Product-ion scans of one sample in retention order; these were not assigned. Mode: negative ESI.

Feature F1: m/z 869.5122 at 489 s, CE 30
strong (>30%): 266.956 659.797 709.257 736.787 772.315

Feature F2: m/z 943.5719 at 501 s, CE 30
strong (>30%): 223.043 488.782 516.036 527.037 630.036 843.039

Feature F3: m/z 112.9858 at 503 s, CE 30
strong (>30%): 58.736 61.406 63.432 72.320 101.273

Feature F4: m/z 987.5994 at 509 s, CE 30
strong (>30%): 69.068 69.071 75.011 135.086 302.737 368.198 418.882 591.234 772.793

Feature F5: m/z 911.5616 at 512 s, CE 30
strong (>30%): 911.560
medium (5-30%): 72.993 101.025 150.048 223.027 335.169 426.517 657.147 772.387

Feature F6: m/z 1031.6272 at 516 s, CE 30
strong (>30%): 211.090 253.983 277.740 515.846

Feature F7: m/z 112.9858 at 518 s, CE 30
strong (>30%): 59.821 79.442 99.715

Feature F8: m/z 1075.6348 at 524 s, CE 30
strong (>30%): 85.903 90.926 166.112 179.851 184.189 222.079 285.965 511.419 736.305 772.237 1047.615

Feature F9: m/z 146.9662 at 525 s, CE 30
strong (>30%): 61.988
medium (5-30%): 102.949
weak (<5%): 87.925 123.947

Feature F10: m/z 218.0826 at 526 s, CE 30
strong (>30%): 68.409 218.083
medium (5-30%): 78.018 97.437 97.442 167.243 195.885 197.667

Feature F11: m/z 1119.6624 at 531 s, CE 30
strong (>30%): 97.435 97.442
medium (5-30%): 114.599 133.583 175.768 211.464 216.589 223.370 223.390 279.378 769.254

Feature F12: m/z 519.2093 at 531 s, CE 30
strong (>30%): 87.968 153.086 160.106 162.874 274.794 509.825

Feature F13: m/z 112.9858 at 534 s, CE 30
strong (>30%): 53.744 78.776 79.631 97.649

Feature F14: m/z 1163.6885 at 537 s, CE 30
strong (>30%): 122.011 239.834 644.335 772.664

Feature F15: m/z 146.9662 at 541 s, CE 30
strong (>30%): 61.988
medium (5-30%): 102.949
weak (<5%): 87.925

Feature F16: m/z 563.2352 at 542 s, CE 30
strong (>30%): 67.822 67.826 97.437 97.444
medium (5-30%): 60.374 87.754 144.747

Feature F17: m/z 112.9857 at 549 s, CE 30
strong (>30%): 109.240

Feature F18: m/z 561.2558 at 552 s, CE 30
strong (>30%): 121.029 561.255
medium (5-30%): 59.014
weak (<5%): 61.029 105.055 122.033

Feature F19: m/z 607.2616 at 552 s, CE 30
strong (>30%): 82.049 117.017 150.189 320.091 360.735 534.416

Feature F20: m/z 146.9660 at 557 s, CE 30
strong (>30%): 61.988
medium (5-30%): 87.925 102.949
weak (<5%): 123.947

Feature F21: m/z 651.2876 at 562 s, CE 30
strong (>30%): 61.988 74.106 297.329 377.999 410.363 589.307

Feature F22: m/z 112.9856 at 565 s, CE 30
strong (>30%): 80.591 94.697

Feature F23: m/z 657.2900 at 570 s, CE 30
strong (>30%): 363.134 611.284
medium (5-30%): 89.020 130.151 319.144 360.225 364.137 413.151

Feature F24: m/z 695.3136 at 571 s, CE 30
strong (>30%): 61.988 363.133 401.936 611.285
medium (5-30%): 60.006 225.906

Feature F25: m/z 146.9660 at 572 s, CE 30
strong (>30%): 61.988
medium (5-30%): 87.925 102.949
weak (<5%): 58.959 123.946

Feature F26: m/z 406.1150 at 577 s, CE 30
strong (>30%): 61.988
weak (<5%): 142.830 161.840 196.219

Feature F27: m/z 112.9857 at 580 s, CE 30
strong (>30%): 50.897 59.011 60.522 63.935 71.463 74.475 76.629 79.614

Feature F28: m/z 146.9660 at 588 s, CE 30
strong (>30%): 61.988
medium (5-30%): 102.949
weak (<5%): 87.925 123.946

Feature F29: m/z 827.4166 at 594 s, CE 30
strong (>30%): 60.986 89.037 201.015 222.767 623.340

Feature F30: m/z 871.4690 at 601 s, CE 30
strong (>30%): 63.094 78.928 139.837 199.108 302.867 585.801 756.387 760.013 784.687 829.462

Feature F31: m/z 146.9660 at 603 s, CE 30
strong (>30%): 61.988
medium (5-30%): 87.925 102.949
weak (<5%): 60.942 123.946

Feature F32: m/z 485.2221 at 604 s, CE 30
strong (>30%): 96.960 485.222
medium (5-30%): 53.916 67.949
weak (<5%): 53.913 61.988 67.944

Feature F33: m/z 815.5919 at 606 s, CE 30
strong (>30%): 407.280
medium (5-30%): 408.283

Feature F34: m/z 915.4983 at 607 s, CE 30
strong (>30%): 82.372 104.940 321.341 613.489

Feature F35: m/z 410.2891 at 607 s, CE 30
strong (>30%): 410.289
weak (<5%): 61.988 86.026 96.960 344.265 346.275 364.284 366.299

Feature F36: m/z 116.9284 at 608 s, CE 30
strong (>30%): 67.866 97.442
medium (5-30%): 50.932 71.737 81.668

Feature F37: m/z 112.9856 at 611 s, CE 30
strong (>30%): 57.741 66.196 97.441 103.618

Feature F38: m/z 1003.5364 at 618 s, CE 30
strong (>30%): 223.093 242.943 326.948 448.964 834.767

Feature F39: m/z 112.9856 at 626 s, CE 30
strong (>30%): 52.506 57.189 60.991 61.260 62.803 73.922 93.414

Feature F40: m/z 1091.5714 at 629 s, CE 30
strong (>30%): 81.870 353.385 414.846 442.208 762.878 851.555 883.151 930.422

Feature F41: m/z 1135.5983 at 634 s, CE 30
strong (>30%): 112.103 153.125 231.035 270.326 771.948 1135.595

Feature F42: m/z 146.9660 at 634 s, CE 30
strong (>30%): 61.988
medium (5-30%): 102.949
weak (<5%): 87.925 123.946

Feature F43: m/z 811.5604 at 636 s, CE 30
strong (>30%): 405.264
medium (5-30%): 406.267
weak (<5%): 67.972 67.976 811.555

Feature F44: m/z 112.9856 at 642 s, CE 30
strong (>30%): 54.810 68.196 68.200 80.022 97.438 104.427
medium (5-30%): 66.568 91.708

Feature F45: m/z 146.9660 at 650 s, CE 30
strong (>30%): 61.988
medium (5-30%): 102.949
weak (<5%): 87.925 90.933 123.946

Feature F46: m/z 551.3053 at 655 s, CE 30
strong (>30%): 551.305
medium (5-30%): 61.259
weak (<5%): 61.255 96.960 104.059

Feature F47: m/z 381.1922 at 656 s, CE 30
strong (>30%): 305.176 381.192
medium (5-30%): 72.993 306.180 319.191
weak (<5%): 137.096 144.007 144.981 165.895 320.196 364.039 379.412

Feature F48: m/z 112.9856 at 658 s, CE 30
strong (>30%): 53.881 79.030 91.302

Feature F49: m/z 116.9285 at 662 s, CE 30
strong (>30%): 52.774 55.781 55.878

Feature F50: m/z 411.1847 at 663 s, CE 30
strong (>30%): 96.960 411.185

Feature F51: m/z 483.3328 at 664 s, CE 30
strong (>30%): 58.951 183.067 255.231 381.753 483.327
medium (5-30%): 111.894 196.841

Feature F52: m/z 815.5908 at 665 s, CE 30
strong (>30%): 407.280
medium (5-30%): 408.283
weak (<5%): 815.590

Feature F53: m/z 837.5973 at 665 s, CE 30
strong (>30%): 407.280 837.597
medium (5-30%): 93.065 408.284
weak (<5%): 363.291 427.247 429.264 447.272

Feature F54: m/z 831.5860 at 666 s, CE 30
strong (>30%): 407.280 423.275
medium (5-30%): 408.283 424.279 831.582
weak (<5%): 421.260 422.263

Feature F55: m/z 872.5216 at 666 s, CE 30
strong (>30%): 420.193 464.182
medium (5-30%): 68.042 253.134 348.171 376.204 421.197 465.185
weak (<5%): 252.126 254.140 360.170 377.206 407.281 411.787 428.702 465.240 465.307 503.002

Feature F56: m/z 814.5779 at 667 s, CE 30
strong (>30%): 407.280

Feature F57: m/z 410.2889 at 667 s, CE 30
strong (>30%): 410.289
weak (<5%): 96.960 328.265 344.266 346.274 348.289 364.290 366.301 374.268

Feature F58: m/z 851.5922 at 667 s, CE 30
strong (>30%): 443.256
medium (5-30%): 136.158 262.007 407.280 444.261 772.872
weak (<5%): 94.942 98.987

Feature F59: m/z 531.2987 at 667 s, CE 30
strong (>30%): 531.299
medium (5-30%): 59.036 67.916 96.960
weak (<5%): 323.850 370.932 394.060 409.095 435.661

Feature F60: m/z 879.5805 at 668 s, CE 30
strong (>30%): 471.242
medium (5-30%): 96.960 472.246

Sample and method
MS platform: Thermo Scientific Q Exactive Plus
Accession: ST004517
